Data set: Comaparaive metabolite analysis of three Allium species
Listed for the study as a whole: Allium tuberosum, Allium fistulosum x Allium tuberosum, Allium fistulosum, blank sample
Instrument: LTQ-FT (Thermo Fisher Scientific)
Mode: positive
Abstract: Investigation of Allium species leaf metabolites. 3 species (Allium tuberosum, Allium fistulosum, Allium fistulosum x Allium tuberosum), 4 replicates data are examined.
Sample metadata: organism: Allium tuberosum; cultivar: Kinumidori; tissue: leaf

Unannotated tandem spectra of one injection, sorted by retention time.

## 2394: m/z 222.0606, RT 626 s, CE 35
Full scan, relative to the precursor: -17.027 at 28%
1. 113.1255	102
2. 152.1257	46
3. 169.1236	109
4. 187.0462	1000
5. 204.0380	99
6. 204.7765	190

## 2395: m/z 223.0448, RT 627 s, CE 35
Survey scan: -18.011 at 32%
1. 152.1497	67
2. 170.1238	21
3. 177.0618	28
4. 187.1238	62
5. 187.9831	166
6. 195.0977	49
7. 205.1294	36
8. 205.9296	23
9. 207.0803	1000
10. 209.1281	92

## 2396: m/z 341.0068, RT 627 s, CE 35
1. 209.2603	40
2. 212.1781	38
3. 238.9843	42
4. 248.8968	45
5. 269.1717	52
6. 278.8801	44
7. 284.8385	99
8. 295.0084	453
9. 296.3305	43
10. 297.0985	129
11. 300.0821	680
12. 305.0805	46
13. 309.3728	56
14. 317.8031	40
15. 322.3858	83
16. 323.1802	221
17. 324.9614	1000
18. 326.0505	66

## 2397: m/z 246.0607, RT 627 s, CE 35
1. 155.9003	71
2. 157.9983	77
3. 182.0279	92
4. 189.8806	91
5. 198.0826	70
6. 200.0036	312
7. 200.8369	78
8. 202.0027	237
9. 204.1735	1000
10. 204.9919	666
11. 210.1993	159
12. 217.2140	237
13. 218.0726	372
14. 222.8330	77
15. 228.1348	448
16. 231.0297	139
17. 234.9689	99
18. 237.2749	73

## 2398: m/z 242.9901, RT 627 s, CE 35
1. 197.1144	27
2. 202.0246	1000
3. 219.9464	63
4. 225.1812	35

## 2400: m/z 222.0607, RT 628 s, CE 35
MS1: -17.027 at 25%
1. 113.0740	89
2. 152.1548	36
3. 169.0282	99
4. 186.8678	1000
5. 203.9987	80
6. 204.9532	167

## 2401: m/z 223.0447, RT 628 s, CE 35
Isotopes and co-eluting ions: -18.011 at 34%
1. 177.0225	35
2. 178.0789	21
3. 187.0338	41
4. 187.9373	148
5. 194.9744	55
6. 205.0688	44
7. 205.9641	31
8. 207.0238	1000
9. 209.1143	75

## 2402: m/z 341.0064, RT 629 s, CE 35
1. 202.1880	35
2. 235.2741	63
3. 239.0013	58
4. 253.1177	35
5. 269.0122	51
6. 279.1751	42
7. 281.0730	65
8. 284.8980	67
9. 294.9683	317
10. 297.0410	133
11. 300.0104	641
12. 309.2030	30
13. 311.0663	65
14. 319.0333	31
15. 322.2533	132
16. 323.0760	242
17. 324.9538	1000
18. 326.0180	32

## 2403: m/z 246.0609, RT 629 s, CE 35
1. 157.9364	131
2. 175.0033	170
3. 183.9685	83
4. 185.0530	55
5. 186.0105	116
6. 190.0638	58
7. 199.9699	231
8. 201.1891	111
9. 202.0660	245
10. 204.0855	1000
11. 205.0716	358
12. 208.1438	133
13. 212.0325	55
14. 216.8914	58
15. 218.0833	475
16. 226.0592	160
17. 228.1352	492
18. 229.1177	98

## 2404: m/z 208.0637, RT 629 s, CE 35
1. 162.1301	25
2. 190.1923	216
3. 191.0049	1000

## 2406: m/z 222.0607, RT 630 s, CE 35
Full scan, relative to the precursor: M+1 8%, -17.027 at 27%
1. 112.9956	76
2. 152.0527	58
3. 169.0819	117
4. 186.8354	1000
5. 204.0633	112
6. 204.9161	153

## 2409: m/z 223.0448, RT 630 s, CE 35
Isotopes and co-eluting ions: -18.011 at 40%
1. 152.1035	83
2. 186.8908	26
3. 187.8960	77
4. 194.9970	42
5. 204.9829	26
6. 207.0510	1000
7. 208.9642	84

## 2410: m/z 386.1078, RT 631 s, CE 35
1. 136.1372	43
2. 138.1725	25
3. 147.1520	31
4. 165.0656	132
5. 182.0181	1000
6. 344.9646	24
7. 367.9117	41
8. 371.1488	23

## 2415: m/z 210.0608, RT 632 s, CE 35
1. 175.0251	57
2. 192.9129	1000

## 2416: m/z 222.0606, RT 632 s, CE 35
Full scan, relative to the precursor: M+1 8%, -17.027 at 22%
1. 113.0464	97
2. 152.1239	135
3. 169.0572	90
4. 186.8835	1000
5. 203.9780	93
6. 204.8515	182

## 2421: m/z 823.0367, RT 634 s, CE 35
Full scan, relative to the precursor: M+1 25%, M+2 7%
1. 293.8403	982
2. 630.9531	1000
3. 654.4562	626
4. 805.2128	515

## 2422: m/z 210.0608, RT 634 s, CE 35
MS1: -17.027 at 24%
1. 175.0229	57
2. 192.9207	1000

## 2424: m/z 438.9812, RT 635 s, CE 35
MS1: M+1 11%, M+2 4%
1. 304.9684	40
2. 315.0642	26
3. 332.9944	91
4. 376.9705	44
5. 393.9390	31
6. 395.0479	84
7. 403.0147	105
8. 420.9076	1000

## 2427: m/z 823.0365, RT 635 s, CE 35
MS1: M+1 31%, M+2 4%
1. 349.1479	231
2. 712.9947	1000

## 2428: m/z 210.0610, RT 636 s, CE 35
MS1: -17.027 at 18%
1. 175.0549	56
2. 192.8908	1000

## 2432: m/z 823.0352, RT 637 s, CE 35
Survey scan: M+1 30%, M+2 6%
1. 555.3047	503
2. 588.7383	380
3. 607.4951	224
4. 733.1098	1000
5. 742.6258	558
6. 795.7211	351
7. 808.7526	111

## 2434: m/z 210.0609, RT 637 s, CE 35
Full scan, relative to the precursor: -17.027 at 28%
1. 175.0195	56
2. 192.9280	1000

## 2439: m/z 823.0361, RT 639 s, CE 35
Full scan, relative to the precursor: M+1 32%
1. 335.0891	308
2. 541.3843	414
3. 692.7112	1000
4. 806.2512	258

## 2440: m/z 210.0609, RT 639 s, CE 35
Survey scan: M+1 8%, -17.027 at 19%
1. 175.0368	49
2. 192.9001	1000

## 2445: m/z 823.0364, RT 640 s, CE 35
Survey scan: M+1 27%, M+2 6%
1. 331.9911	561
2. 340.0585	713
3. 683.4787	1000
4. 702.0441	396
5. 805.0613	451

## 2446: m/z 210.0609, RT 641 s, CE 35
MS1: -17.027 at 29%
1. 175.0122	56
2. 192.8978	1000

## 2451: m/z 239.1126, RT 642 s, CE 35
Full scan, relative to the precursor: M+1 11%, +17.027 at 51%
1. 85.1086	34
2. 127.0509	55
3. 143.1836	37
4. 144.9776	215
5. 155.0292	55
6. 162.9811	1000
7. 168.1014	22
8. 183.1830	21
9. 185.1380	50
10. 193.1912	30
11. 194.0556	29
12. 197.9665	32
13. 202.8994	155
14. 221.0119	144

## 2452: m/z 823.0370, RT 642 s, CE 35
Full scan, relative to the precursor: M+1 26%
1. 606.0568	564
2. 616.1922	1000
3. 640.0978	98
4. 680.3911	316
5. 690.1658	278
6. 735.8167	350
7. 736.5584	140
8. 739.8185	238
9. 787.6348	515
10. 804.2095	228

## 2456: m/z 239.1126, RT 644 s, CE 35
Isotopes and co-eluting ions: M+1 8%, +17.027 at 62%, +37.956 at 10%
1. 85.0903	93
2. 133.0727	226
3. 134.1645	99
4. 144.9996	229
5. 152.1400	44
6. 154.9863	98
7. 163.0371	1000
8. 168.1455	47
9. 174.9353	60
10. 193.0054	191
11. 194.0417	343
12. 195.0195	49
13. 198.2224	359
14. 202.9653	420
15. 211.2427	201
16. 221.1723	460
17. 223.1569	201
18. 224.1046	44

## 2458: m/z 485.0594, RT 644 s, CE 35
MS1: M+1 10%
1. 293.0505	1000
2. 391.0267	35
3. 409.0744	58
4. 440.0705	20
5. 441.1348	45
6. 448.9194	88
7. 466.2612	65
8. 466.9733	803

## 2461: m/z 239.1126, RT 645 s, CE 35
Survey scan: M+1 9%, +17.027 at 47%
1. 85.1056	53
2. 127.0813	47
3. 145.0613	168
4. 151.1331	23
5. 155.1126	24
6. 163.0012	1000
7. 184.9570	37
8. 193.1429	23
9. 194.0329	41
10. 195.1483	30
11. 198.0906	62
12. 199.1183	36
13. 202.9495	163
14. 207.0097	39
15. 211.1079	21
16. 215.8522	25
17. 221.1713	229
18. 223.0670	31

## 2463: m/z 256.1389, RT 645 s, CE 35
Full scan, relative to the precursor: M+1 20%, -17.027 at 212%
1. 130.1681	27
2. 238.8813	1000

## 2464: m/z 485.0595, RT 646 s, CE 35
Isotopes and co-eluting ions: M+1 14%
1. 293.0326	1000
2. 390.9912	38
3. 408.9348	53
4. 441.1821	51
5. 448.9160	100
6. 466.9076	794

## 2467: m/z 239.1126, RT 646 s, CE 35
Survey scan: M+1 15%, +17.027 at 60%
1. 118.9364	74
2. 123.0880	28
3. 132.9653	179
4. 145.0734	500
5. 147.0713	31
6. 162.9863	1000
7. 177.0821	27
8. 183.1373	96
9. 193.1957	52
10. 195.1657	69
11. 196.9564	46
12. 197.9788	191
13. 203.0826	81
14. 207.0108	48
15. 211.1149	93
16. 216.1779	64
17. 221.0383	331
18. 223.0480	95

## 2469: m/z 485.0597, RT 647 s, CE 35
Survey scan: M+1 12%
1. 217.0979	20
2. 293.0423	1000
3. 390.9802	43
4. 408.9985	65
5. 440.0822	33
6. 441.1506	50
7. 448.8946	89
8. 466.2450	102
9. 466.9715	686

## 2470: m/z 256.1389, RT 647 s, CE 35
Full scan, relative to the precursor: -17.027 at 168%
1. 88.1259	32
2. 150.1856	32
3. 158.1697	25
4. 166.0780	24
5. 171.2092	26
6. 172.1801	22
7. 194.1234	75
8. 195.9847	38
9. 210.1734	89
10. 212.1073	30
11. 215.1791	68
12. 239.0430	1000
13. 240.8911	22

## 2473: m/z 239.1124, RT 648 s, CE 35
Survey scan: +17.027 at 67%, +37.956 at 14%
1. 94.9863	139
2. 145.0553	368
3. 148.9720	102
4. 155.0642	203
5. 162.8600	692
6. 169.1985	161
7. 171.1397	238
8. 193.1390	342
9. 194.2161	439
10. 195.2100	500
11. 197.0082	242
12. 198.0612	651
13. 202.9917	118
14. 211.0662	374
15. 217.9685	123
16. 221.1037	1000
17. 223.0594	816
18. 223.9850	128

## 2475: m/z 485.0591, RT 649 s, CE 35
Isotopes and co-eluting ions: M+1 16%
1. 217.0055	21
2. 293.0337	1000
3. 391.0647	44
4. 408.9816	49
5. 440.0145	22
6. 441.0789	52
7. 448.8913	81
8. 466.9140	846

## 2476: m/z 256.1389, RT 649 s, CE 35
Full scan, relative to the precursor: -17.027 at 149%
1. 102.0609	65
2. 130.0150	159
3. 131.1519	89
4. 157.0751	36
5. 166.0491	75
6. 170.9930	136
7. 181.9935	34
8. 192.0402	34
9. 193.9750	239
10. 196.2197	41
11. 200.1037	46
12. 210.0517	64
13. 212.0969	63
14. 214.1446	32
15. 220.1848	38
16. 228.0852	75
17. 238.1465	291
18. 238.9957	1000

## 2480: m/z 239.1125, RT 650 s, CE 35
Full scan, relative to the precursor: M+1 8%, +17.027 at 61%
1. 85.9702	99
2. 129.1393	128
3. 144.9932	249
4. 162.9984	845
5. 166.9547	104
6. 168.8321	87
7. 184.0610	87
8. 185.0000	234
9. 192.0408	88
10. 193.0230	128
11. 193.9840	665
12. 195.0957	309
13. 197.8577	1000
14. 203.0666	460
15. 207.0861	160
16. 216.1944	225
17. 221.0997	682
18. 222.9977	884

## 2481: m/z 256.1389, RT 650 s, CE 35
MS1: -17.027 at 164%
1. 88.0882	41
2. 130.1409	159
3. 166.0106	38
4. 182.1320	24
5. 194.0871	99
6. 196.0334	23
7. 210.0809	55
8. 220.0769	23
9. 228.0072	56
10. 239.0502	1000

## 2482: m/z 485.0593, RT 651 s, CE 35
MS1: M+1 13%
1. 217.0603	21
2. 292.9844	1000
3. 391.1003	30
4. 409.0731	60
5. 440.3071	21
6. 441.1482	44
7. 448.9822	123
8. 466.9118	822

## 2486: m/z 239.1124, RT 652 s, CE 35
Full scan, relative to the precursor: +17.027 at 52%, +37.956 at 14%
1. 133.0894	89
2. 145.0139	89
3. 149.1716	88
4. 155.1038	163
5. 162.9912	595
6. 180.9662	237
7. 192.9304	330
8. 194.1024	508
9. 194.8959	161
10. 198.0173	1000
11. 198.7900	127
12. 202.9377	646
13. 208.9886	186
14. 211.0934	176
15. 216.1606	582
16. 220.9211	562
17. 222.8324	580
18. 230.0500	213

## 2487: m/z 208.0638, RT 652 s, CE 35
1. 162.1048	26
2. 190.2278	200
3. 191.0448	1000

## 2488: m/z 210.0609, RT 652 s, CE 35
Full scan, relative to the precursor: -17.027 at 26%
1. 175.0737	47
2. 192.8756	1000

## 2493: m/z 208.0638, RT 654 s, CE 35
1. 162.1017	25
2. 190.1735	177
3. 191.0491	1000

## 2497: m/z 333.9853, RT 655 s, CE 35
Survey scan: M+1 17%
1. 206.9051	165
2. 221.2166	140
3. 224.0851	145
4. 245.8510	151
5. 256.1667	139
6. 262.0414	342
7. 272.3109	122
8. 273.1703	183
9. 287.2736	556
10. 287.9555	592
11. 289.0840	332
12. 293.0910	217
13. 304.9592	402
14. 305.9539	161
15. 315.1414	398
16. 315.9788	1000
17. 323.9990	213
18. 324.7805	315

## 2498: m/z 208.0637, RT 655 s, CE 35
1. 162.0860	23
2. 191.0720	1000

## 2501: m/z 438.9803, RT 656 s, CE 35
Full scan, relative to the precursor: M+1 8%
1. 305.0385	28
2. 314.9731	26
3. 333.0186	86
4. 376.8988	52
5. 393.9302	75
6. 394.9235	64
7. 402.8969	103
8. 420.9018	1000

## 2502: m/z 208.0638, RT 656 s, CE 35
1. 162.1329	24
2. 190.2054	200
3. 191.0303	1000

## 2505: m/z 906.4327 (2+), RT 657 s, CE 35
1. 429.3501	1000
2. 531.8049	834
3. 695.8776	548
4. 746.5269	402
5. 763.8914	547
6. 837.5361	885

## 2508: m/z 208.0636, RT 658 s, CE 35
1. 162.1223	27
2. 190.2132	221
3. 191.0214	1000

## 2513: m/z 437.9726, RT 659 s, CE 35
1. 305.0722	41
2. 315.0574	31
3. 333.0306	93
4. 335.0486	23
5. 377.0417	50
6. 393.9574	289
7. 394.9949	85
8. 402.9973	131
9. 420.4486	256
10. 421.0493	1000

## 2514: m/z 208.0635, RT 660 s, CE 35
1. 162.0930	24
2. 190.2291	228
3. 191.0010	1000

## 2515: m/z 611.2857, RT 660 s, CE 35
1. 195.1729	109
2. 196.0945	66
3. 236.1104	47
4. 237.2415	53
5. 365.0938	56
6. 366.2327	115
7. 368.1639	41
8. 369.2254	126
9. 397.2773	504
10. 398.2862	913
11. 399.3524	204
12. 436.1817	64
13. 437.2015	144
14. 448.2447	456
15. 449.2505	1000
16. 450.2949	241
17. 578.2030	335
18. 579.2634	99

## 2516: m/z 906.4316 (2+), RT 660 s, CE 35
1. 355.1177	440
2. 429.6734	526
3. 713.4786	197
4. 725.5317	1000
5. 798.2918	179
6. 818.1679	263
7. 864.8250	707
8. 888.0667	278

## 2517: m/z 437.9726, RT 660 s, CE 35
1. 347.9795	20
2. 394.0211	1000
3. 418.9607	85
4. 420.0090	134

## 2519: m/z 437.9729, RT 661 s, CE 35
1. 304.9927	36
2. 333.0289	74
3. 377.0281	48
4. 393.9845	223
5. 395.0459	70
6. 403.0269	111
7. 420.8847	1000

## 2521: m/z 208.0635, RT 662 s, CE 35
1. 162.1023	23
2. 190.2021	195
3. 191.0245	1000

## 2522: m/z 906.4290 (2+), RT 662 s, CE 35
1. 428.5829	245
2. 491.8434	160
3. 502.9598	271
4. 581.1793	205
5. 583.3120	193
6. 610.8995	102
7. 657.1407	140
8. 715.1426	140
9. 807.9175	141
10. 815.1724	1000
11. 816.9613	310
12. 823.6041	434
13. 1063.8860	358

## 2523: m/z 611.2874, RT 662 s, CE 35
1. 195.0984	125
2. 196.1372	52
3. 236.1390	49
4. 365.3058	62
5. 366.1721	119
6. 368.2155	58
7. 369.2630	96
8. 397.2811	428
9. 398.2695	987
10. 399.2534	183
11. 436.1834	78
12. 437.2654	98
13. 448.2444	364
14. 449.2491	1000
15. 450.2750	192
16. 578.2894	292
17. 579.3474	94
18. 593.3397	43

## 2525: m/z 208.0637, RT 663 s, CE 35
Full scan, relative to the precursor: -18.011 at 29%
1. 191.0533	1000

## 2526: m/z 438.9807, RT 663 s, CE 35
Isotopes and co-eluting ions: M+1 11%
1. 305.0317	33
2. 314.9882	24
3. 332.9076	87
4. 376.9364	44
5. 393.9729	239
6. 394.9993	78
7. 402.9724	105
8. 420.8643	1000

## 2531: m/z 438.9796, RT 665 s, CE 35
1. 305.0022	31
2. 333.0112	78
3. 376.9354	46
4. 393.9774	219
5. 395.0692	70
6. 402.9763	92
7. 420.8711	1000

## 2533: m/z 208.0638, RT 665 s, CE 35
1. 162.1339	32
2. 191.0756	1000

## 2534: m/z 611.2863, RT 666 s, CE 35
1. 195.1243	146
2. 196.0932	47
3. 236.1077	63
4. 365.2103	55
5. 366.2510	114
6. 368.1950	71
7. 369.2570	122
8. 397.2773	454
9. 398.3148	1000
10. 399.3155	203
11. 436.2147	71
12. 437.2020	128
13. 448.3239	459
14. 449.2895	970
15. 450.2739	176
16. 578.3314	283
17. 579.3463	100
18. 593.3732	41

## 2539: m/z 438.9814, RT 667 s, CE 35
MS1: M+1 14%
1. 305.0476	34
2. 332.9964	86
3. 376.8717	53
4. 393.9805	182
5. 395.0251	63
6. 402.9924	112
7. 420.8694	1000

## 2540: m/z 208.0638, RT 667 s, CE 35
1. 162.0663	25
2. 190.1883	198
3. 191.0317	1000

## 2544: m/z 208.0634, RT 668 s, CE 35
1. 162.1816	24
2. 190.2099	203
3. 191.0506	1000

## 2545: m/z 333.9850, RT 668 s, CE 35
1. 151.9615	24
2. 153.1634	39
3. 170.1719	52
4. 171.2003	67
5. 223.1876	30
6. 243.8959	20
7. 287.1346	61
8. 288.0468	77
9. 292.9734	48
10. 315.1990	1000
11. 316.2429	168

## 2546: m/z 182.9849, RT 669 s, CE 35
1. 136.1593	73
2. 141.9560	1000
3. 159.9254	23
4. 164.1715	35
5. 165.0807	295
6. 166.0728	172

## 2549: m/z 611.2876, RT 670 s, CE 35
1. 195.0917	126
2. 196.0621	59
3. 236.2463	51
4. 365.2195	73
5. 366.2328	101
6. 368.2511	61
7. 369.2909	101
8. 397.2235	414
9. 398.2311	1000
10. 399.2806	196
11. 436.1467	69
12. 437.2396	148
13. 448.2615	417
14. 449.2784	923
15. 450.3274	201
16. 578.2166	303
17. 579.2432	103
18. 593.3075	86

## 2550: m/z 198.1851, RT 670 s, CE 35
1. 79.1051	314
2. 81.0883	552
3. 86.1146	251
4. 91.1038	110
5. 97.0534	1000
6. 114.0950	321
7. 124.0295	95
8. 125.1524	156
9. 128.1673	364
10. 135.0878	136
11. 152.1563	135
12. 154.0764	104
13. 156.1482	292
14. 157.0501	131
15. 163.2126	163
16. 170.1740	262
17. 180.1550	632
18. 181.2027	165

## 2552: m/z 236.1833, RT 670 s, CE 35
1. 151.1599	110
2. 166.1668	1000
3. 189.9292	69
4. 192.0807	34
5. 194.9279	38
6. 204.1102	38
7. 217.9924	62
8. 221.1084	63
